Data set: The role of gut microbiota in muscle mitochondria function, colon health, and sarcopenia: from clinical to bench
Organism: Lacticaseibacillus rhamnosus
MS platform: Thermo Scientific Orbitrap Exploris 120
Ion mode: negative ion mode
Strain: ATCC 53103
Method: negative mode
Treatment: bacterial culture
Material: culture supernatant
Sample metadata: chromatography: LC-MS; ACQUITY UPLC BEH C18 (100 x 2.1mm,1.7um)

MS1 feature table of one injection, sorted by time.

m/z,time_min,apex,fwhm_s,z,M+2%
290.1,1.42,9.0e5,5,-,-
146.0,1.42,8.9e5,10,-,-
358.1,1.42,7.1e5,5,-,-
289.1,1.42,6.7e5,3,-,-
125.0,1.42,5.8e5,5,-,-
357.0,1.42,5.5e5,9,-,-
339.1,1.42,4.8e5,9,-,-
150.1,1.42,4.4e5,5,-,-
210.1,1.42,4.0e5,3,-,-
75.5,1.42,3.4e5,2,-,-
208.1,1.42,2.9e5,3,-,-
264.1,1.42,1.9e5,7,-,-
271.2,1.43,1.4e6,13,-,-
220.1,1.43,8.9e5,6,-,-
242.1,1.43,7.0e5,9,-,-
107.0,1.43,4.4e5,3,-,-
307.1,1.43,4.4e5,10,-,-
360.1,1.43,2.7e5,5,-,-
80.0,1.43,2.5e5,5,-,-
189.1,1.44,3.0e5,6,-,-
431.2,1.44,2.5e5,7,-,-
541.2,1.44,2.5e5,6,-,-
180.1,1.45,5.7e5,8,-,-
205.1,1.45,2.5e5,7,-,-
253.1,1.45,1.5e5,11,-,-
76.1,1.45,1.3e5,6,-,-
196.0,1.46,1.1e6,4,-,-
294.1,1.46,4.5e5,5,-,-
583.2,1.46,4.3e5,5,-,-
254.1,1.46,4.3e5,7,-,-
231.0,1.46,3.9e5,12,-,-
322.1,1.46,3.6e5,8,-,-
209.0,1.46,1.3e5,14,-,-
378.1,1.48,1.5e6,4,1,-
99.0,1.48,9.8e5,11,-,-
293.1,1.48,9.4e5,4,-,-
84.0,1.48,6.9e5,10,-,-
219.1,1.48,3.8e5,5,-,-
92.0,1.48,1.7e5,3,-,-
432.2,1.48,1.4e5,5,-,-
240.0,1.49,1.5e6,5,-,-
270.1,1.49,1.4e6,7,-,-
398.2,1.49,1.3e6,5,1,26
356.1,1.49,1.1e6,7,-,-
351.1,1.49,1.1e6,5,-,-
354.1,1.49,7.4e5,5,-,-
428.1,1.49,5.1e5,5,-,-
181.1,1.49,4.9e5,5,-,-
419.2,1.49,4.8e5,7,-,-
524.2,1.49,4.5e5,5,-,-
468.2,1.49,3.3e5,6,-,-
457.1,1.49,2.9e5,7,-,-
424.1,1.49,2.9e5,5,-,-
350.1,1.49,2.6e5,4,-,-
126.0,1.49,2.5e5,13,-,-
391.1,1.49,2.3e5,4,-,-
466.2,1.49,2.2e5,10,-,-
272.2,1.49,1.9e5,8,-,-
370.1,1.50,1.4e6,4,1,-
552.2,1.50,9.4e5,5,1,-
121.0,1.50,5.5e5,5,-,-
204.1,1.50,4.6e5,4,-,-
308.1,1.50,3.4e5,9,-,-
333.1,1.51,1.8e5,5,-,-
297.1,1.52,3.8e5,5,-,-
397.1,1.52,3.6e5,7,-,-
261.1,1.52,3.3e5,6,-,-
343.0,1.52,2.1e5,7,-,-
138.1,1.52,1.7e5,6,-,-
456.2,1.53,8.2e5,4,-,-
469.2,1.53,7.9e5,8,1,24
274.1,1.53,6.7e5,5,-,-
436.1,1.53,5.8e5,6,1,-
173.0,1.53,5.5e5,7,-,-
348.1,1.53,5.2e5,6,-,-
301.1,1.53,4.8e5,5,-,-
258.1,1.53,4.7e5,11,-,-
340.2,1.53,4.6e5,7,-,-
407.1,1.53,3.1e5,3,-,-
411.1,1.53,2.4e5,5,-,-
376.1,1.53,1.3e5,9,-,-
885.4,1.53,9.9e4,5,-,-
491.1,1.54,2.3e5,5,-,-
474.2,1.54,1.8e5,7,-,-
182.0,1.55,1.0e6,7,-,-
124.1,1.55,4.4e5,7,-,-
283.3,1.55,3.8e5,27,-,-
120.0,1.55,1.6e5,7,-,-
183.0,1.56,4.8e5,5,-,-
442.1,1.56,1.3e5,3,-,-
384.1,1.57,8.8e5,5,1,-
195.0,1.57,5.7e5,5,-,-
405.1,1.57,1.4e5,3,-,-
381.1,1.57,1.3e5,5,-,-
389.1,1.57,7.7e4,3,-,-
137.0,1.59,1.4e6,6,-,-
71.0,1.59,1.3e6,11,-,-
473.2,1.59,5.4e5,7,-,-
438.2,1.59,2.2e5,5,-,-
93.0,1.59,1.7e5,5,-,-
421.2,1.59,8.2e4,9,-,-
155.0,1.60,3.5e5,19,-,-
238.0,1.60,3.4e5,5,-,-
484.2,1.60,1.6e5,3,-,-
353.1,1.60,1.5e5,6,-,-
160.1,1.60,1.1e5,5,-,-
81.0,1.60,1.1e5,4,-,-
312.1,1.60,9.2e4,10,-,-
909.5,1.60,8.9e4,7,-,-
409.2,1.60,8.3e4,3,-,-
427.2,1.60,6.6e4,5,-,-
212.1,1.61,1.2e6,6,-,-
248.1,1.61,3.0e5,5,-,-
127.0,1.61,2.8e5,13,-,-
145.1,1.61,2.8e5,9,-,-
264.1,1.61,2.6e5,7,-,-
442.2,1.61,2.5e5,5,-,-
450.2,1.61,2.2e5,5,-,-
321.1,1.61,1.9e5,24,-,-
275.1,1.61,1.6e5,10,-,-
383.1,1.61,1.6e5,14,-,-
431.2,1.61,1.1e5,5,-,-
92.0,1.61,7.3e4,7,-,-
363.1,1.61,5.5e4,5,-,-
357.1,1.61,4.1e4,5,-,-
247.0,1.62,2.6e5,5,-,-
277.1,1.62,2.2e5,8,-,-
488.2,1.62,1.5e5,5,-,-
508.2,1.62,1.3e5,5,-,-
423.1,1.62,1.2e5,5,-,-
151.1,1.63,8.5e5,5,-,-
225.1,1.63,2.2e5,20,-,-
512.2,1.63,2.0e5,5,1,-
453.1,1.63,9.5e4,5,-,-
390.1,1.63,9.2e4,9,-,-
176.1,1.63,8.5e4,5,-,-
518.3,1.63,5.0e4,5,-,-
288.1,1.64,1.2e6,6,-,-
259.1,1.64,7.5e5,5,-,-
153.0,1.64,6.4e5,5,-,-
329.1,1.64,5.7e5,6,1,16
377.1,1.64,2.4e5,4,-,-
362.1,1.64,2.2e5,4,-,-
953.5,1.64,1.0e5,7,-,-
332.1,1.64,9.9e4,10,-,-
81.0,1.64,6.5e4,3,-,-
447.2,1.64,6.1e4,5,-,-
138.0,1.65,1.2e6,5,-,-
273.1,1.65,8.2e5,12,-,-
328.2,1.65,8.0e5,5,-,-
305.1,1.65,7.2e5,7,-,-
251.1,1.65,4.3e5,10,-,-
156.1,1.65,3.3e5,21,-,-
86.0,1.65,2.4e5,37,-,-
387.1,1.65,1.2e5,5,-,-
157.0,1.66,1.2e6,5,-,-
439.1,1.66,4.1e5,5,-,-
265.1,1.66,2.2e5,9,-,-
289.1,1.67,6.1e5,6,-,-
377.1,1.67,1.8e5,5,-,-
352.1,1.67,1.5e5,7,-,-
316.1,1.67,1.2e5,6,-,-
502.2,1.67,1.0e5,5,-,-
214.1,1.68,1.2e6,5,-,-
342.2,1.68,7.0e5,9,-,-
122.1,1.68,3.3e5,6,-,-
150.1,1.68,2.4e5,11,-,-
94.0,1.68,2.3e5,6,-,-
478.2,1.68,7.4e4,5,-,-
178.0,1.70,9.6e5,5,-,-
256.1,1.70,5.7e5,10,-,-
209.1,1.70,7.3e4,7,-,-
346.1,1.71,1.0e6,6,1,-
128.0,1.71,6.3e5,8,-,-
428.1,1.71,2.9e5,5,-,-
402.1,1.71,2.6e5,7,-,-
467.1,1.71,2.4e5,7,1,-
315.1,1.71,1.7e5,7,-,-
318.1,1.71,1.4e5,3,-,-
401.2,1.71,1.2e5,3,-,-
518.3,1.71,1.2e5,6,-,-
106.0,1.71,1.1e5,7,-,-
345.1,1.72,9.3e5,5,-,-
527.3,1.72,9.2e5,8,1,-
395.2,1.72,6.4e5,4,-,-
224.0,1.72,6.4e5,5,-,-
244.1,1.72,5.5e5,7,-,-
246.1,1.72,5.4e5,7,-,-
337.1,1.72,4.8e5,7,-,-
155.0,1.72,3.4e5,25,-,-
274.1,1.72,2.7e5,5,-,-
323.1,1.72,1.8e5,5,-,-
415.2,1.73,9.0e5,5,1,-
295.1,1.74,4.8e5,5,-,-
72.0,1.74,2.1e5,14,-,-
397.1,1.74,1.8e5,9,-,-
365.1,1.75,1.3e6,6,-,-
162.0,1.75,1.3e6,7,-,-
448.1,1.75,3.6e5,7,-,-
343.1,1.75,2.3e5,7,-,-
517.1,1.75,7.8e4,3,-,-
385.1,1.76,1.3e6,5,-,-
222.1,1.76,9.8e5,13,1,-
263.1,1.76,9.4e5,8,-,-
452.2,1.76,5.2e5,3,-,-
500.2,1.76,3.6e5,6,-,-
239.0,1.76,3.5e5,8,-,-
369.1,1.76,3.4e5,6,-,-
487.1,1.76,2.5e5,6,-,-
417.1,1.76,2.0e5,6,-,-
541.2,1.76,1.8e5,5,-,-
540.2,1.76,1.5e5,3,-,-
509.2,1.76,1.3e5,4,-,-
389.1,1.76,1.1e5,7,-,-
320.1,1.76,1.0e5,17,-,-
356.2,1.76,8.7e4,5,-,-
373.1,1.76,7.5e4,5,-,-
250.1,1.77,1.5e6,5,-,-
472.2,1.77,1.4e6,4,1,-
190.1,1.77,1.2e6,5,-,-
443.1,1.77,8.1e5,10,-,-
227.0,1.77,6.6e5,5,-,-
333.1,1.77,6.0e5,5,1,-
420.1,1.77,5.0e5,3,-,-
142.0,1.77,3.4e5,9,-,-
422.1,1.77,3.2e5,5,-,-
425.1,1.77,3.0e5,5,-,-
401.1,1.77,2.6e5,7,-,-
398.1,1.77,2.6e5,5,-,-
348.1,1.77,2.3e5,7,-,-
488.1,1.77,1.8e5,5,-,-
424.2,1.77,1.6e5,5,-,-
396.1,1.77,1.5e5,8,-,-
349.1,1.77,1.3e5,7,-,-
248.1,1.77,1.0e5,5,-,-
456.2,1.77,7.6e4,5,-,-
240.1,1.78,9.9e5,7,-,-
210.1,1.78,9.4e5,6,-,-
221.1,1.78,8.3e5,18,-,-
342.1,1.78,4.4e5,9,-,-
211.0,1.78,3.6e5,5,-,-
252.1,1.78,2.9e5,9,-,-
517.2,1.78,1.0e5,5,-,-
411.1,1.80,8.8e5,5,-,-
255.2,1.80,6.7e5,48,-,-
167.0,1.80,5.0e5,5,-,-
449.2,1.80,3.5e5,4,-,-
268.1,1.80,3.4e5,7,-,-
403.1,1.80,1.5e5,9,-,-
557.2,1.80,1.1e5,4,-,-
230.1,1.81,7.4e5,8,-,-
280.1,1.81,6.2e5,5,-,-
386.1,1.81,2.7e5,7,-,-
497.2,1.81,2.2e5,6,-,-
74.0,1.81,2.0e5,43,-,-
205.1,1.81,1.3e5,4,-,-
367.1,1.82,1.4e6,7,-,-
108.0,1.82,1.2e6,5,-,-
313.1,1.82,8.4e5,13,1,-
138.1,1.82,7.5e5,6,-,-
83.0,1.82,5.5e5,15,-,-
97.0,1.82,2.8e5,11,-,-
336.1,1.82,2.0e5,5,-,-
387.1,1.82,1.4e5,11,-,-
400.2,1.82,1.3e5,5,-,-
492.2,1.82,1.2e5,11,-,-
485.1,1.82,7.4e4,7,-,-
317.1,1.83,1.3e6,9,1,-
310.1,1.83,9.4e5,5,-,-
324.1,1.83,9.3e5,7,-,-
426.1,1.83,5.0e5,5,-,-
319.1,1.83,4.4e5,8,-,-
344.1,1.83,4.2e5,9,-,-
481.2,1.83,3.1e5,4,1,-
322.2,1.83,1.2e5,4,-,-
416.2,1.83,1.2e5,7,-,-
410.1,1.83,1.0e5,11,-,-
405.2,1.84,8.7e5,6,1,-
73.0,1.84,7.6e5,15,-,-
465.2,1.84,5.0e5,5,-,-
366.1,1.84,4.8e5,7,-,-
110.0,1.84,3.9e5,12,-,-
139.1,1.84,2.7e5,6,-,-
439.2,1.84,2.2e5,6,-,-
447.2,1.84,1.0e5,10,-,-
168.0,1.84,1.0e5,10,-,-
363.1,1.85,1.5e6,4,-,-
203.1,1.85,1.1e6,5,1,-
217.0,1.85,1.1e6,7,-,-
119.0,1.85,1.0e6,11,-,-
368.2,1.85,6.1e5,5,-,-
175.0,1.85,5.6e5,12,-,-
265.1,1.85,2.9e5,5,-,-
335.1,1.85,2.9e5,5,-,-
256.2,1.85,1.3e5,39,-,-
278.1,1.86,1.5e6,7,-,-
454.2,1.86,1.2e6,5,1,-
143.0,1.86,9.1e5,7,-,-
149.0,1.86,7.2e5,15,-,-
470.2,1.86,3.2e5,5,-,-
380.1,1.86,2.6e5,9,-,-
513.2,1.86,2.2e5,5,-,-
292.1,1.86,9.2e4,7,-,-
266.1,1.87,1.4e6,6,-,-
269.1,1.87,5.4e5,8,-,-
166.1,1.87,4.9e5,6,-,-
327.1,1.87,4.9e5,7,-,-
264.1,1.87,4.1e5,7,-,-
477.2,1.87,3.2e5,5,1,-
425.2,1.87,3.0e5,4,-,-
277.1,1.87,2.5e5,5,-,-
242.1,1.87,2.3e5,15,-,-
316.2,1.87,2.1e5,3,-,-
408.2,1.87,1.7e5,5,-,-
330.1,1.87,1.6e5,5,-,-
388.1,1.87,1.6e5,14,-,-
467.2,1.87,1.3e5,7,-,-
451.2,1.87,8.6e4,4,-,-
245.1,1.88,1.5e6,5,-,-
246.1,1.88,1.2e6,6,-,-
244.1,1.88,1.1e6,5,-,-
257.1,1.88,1.1e6,5,-,-
298.1,1.88,5.8e5,11,-,-
430.2,1.88,2.6e5,3,1,-
350.1,1.88,2.5e5,5,-,-
399.1,1.88,2.4e5,7,-,-
308.1,1.88,2.3e5,5,-,-
194.1,1.88,1.9e5,10,-,-
394.1,1.88,1.8e5,5,-,-
396.1,1.88,1.7e5,5,-,-
392.1,1.88,1.2e5,13,-,-
383.1,1.88,1.0e5,6,-,-
372.1,1.89,9.3e5,5,1,17
325.1,1.89,5.3e5,5,-,-
422.2,1.89,2.3e5,5,-,-
466.2,1.89,1.4e5,9,-,-
971.5,1.89,5.9e4,14,-,-
435.1,1.91,7.7e5,5,1,-
328.2,1.91,5.1e5,10,-,-
469.2,1.91,3.6e5,10,-,-
371.2,1.91,2.6e5,5,-,-
331.1,1.91,2.5e5,7,-,-
223.1,1.91,1.8e5,6,-,-
539.2,1.91,1.3e5,3,-,-
499.2,1.91,6.2e4,14,-,-
105.0,1.92,1.4e6,11,-,-
198.1,1.92,1.2e6,7,-,-
364.1,1.92,5.0e5,8,-,-
514.3,1.92,4.6e5,4,-,-
374.2,1.92,3.4e5,3,-,-
382.1,1.92,3.2e5,6,-,-
548.3,1.92,1.7e5,3,-,-
322.2,1.92,1.6e5,3,-,-
118.0,1.92,1.1e5,15,-,-
346.1,1.92,1.1e5,3,-,-
224.2,1.92,1.0e5,16,-,-
669.4,1.92,1.0e5,15,-,-
153.0,1.93,1.5e6,5,-,-
474.1,1.93,1.2e6,4,1,12
271.1,1.93,9.5e5,5,-,-
151.0,1.93,7.6e5,4,-,-
376.1,1.93,5.7e5,5,-,-
111.0,1.93,4.3e5,5,-,-
109.0,1.93,3.6e5,9,-,-
96.0,1.93,3.2e5,4,-,-
421.1,1.93,3.1e5,8,-,-
504.3,1.93,2.2e5,8,1,-
388.1,1.93,1.9e5,7,-,-
351.1,1.93,1.5e5,7,-,-
384.1,1.93,1.3e5,11,-,-
506.3,1.93,1.3e5,5,-,-
462.1,1.93,1.2e5,8,-,-
362.1,1.94,5.5e5,7,-,-
152.0,1.94,4.6e5,4,-,-
496.1,1.94,3.3e5,4,-,-
252.1,1.94,3.2e5,3,-,-
370.1,1.94,2.6e5,6,-,-
107.1,1.94,2.6e5,3,-,-
412.1,1.94,2.3e5,14,-,-
381.1,1.94,2.2e5,7,-,-
333.1,1.94,1.9e5,9,-,-
148.0,1.94,1.6e5,9,-,-
444.1,1.94,1.6e5,16,-,-
493.2,1.94,1.4e5,9,-,-
1015.6,1.94,1.2e5,3,1,-
538.2,1.94,1.0e5,9,-,-
578.1,1.94,9.9e4,7,-,-
448.2,1.94,9.6e4,5,-,-
102.0,1.94,9.3e4,11,-,-
251.0,1.94,8.2e4,5,-,-
599.2,1.94,7.1e4,7,-,-
262.0,1.95,9.0e5,13,-,-
378.1,1.95,6.2e5,7,-,-
235.0,1.95,5.3e5,11,-,-
156.0,1.95,3.2e5,6,-,-
413.1,1.95,3.2e5,8,-,-
446.3,1.95,2.9e5,4,-,-
390.1,1.95,2.7e5,3,-,-
127.0,1.95,2.5e5,11,-,-
125.0,1.95,2.3e5,11,-,-
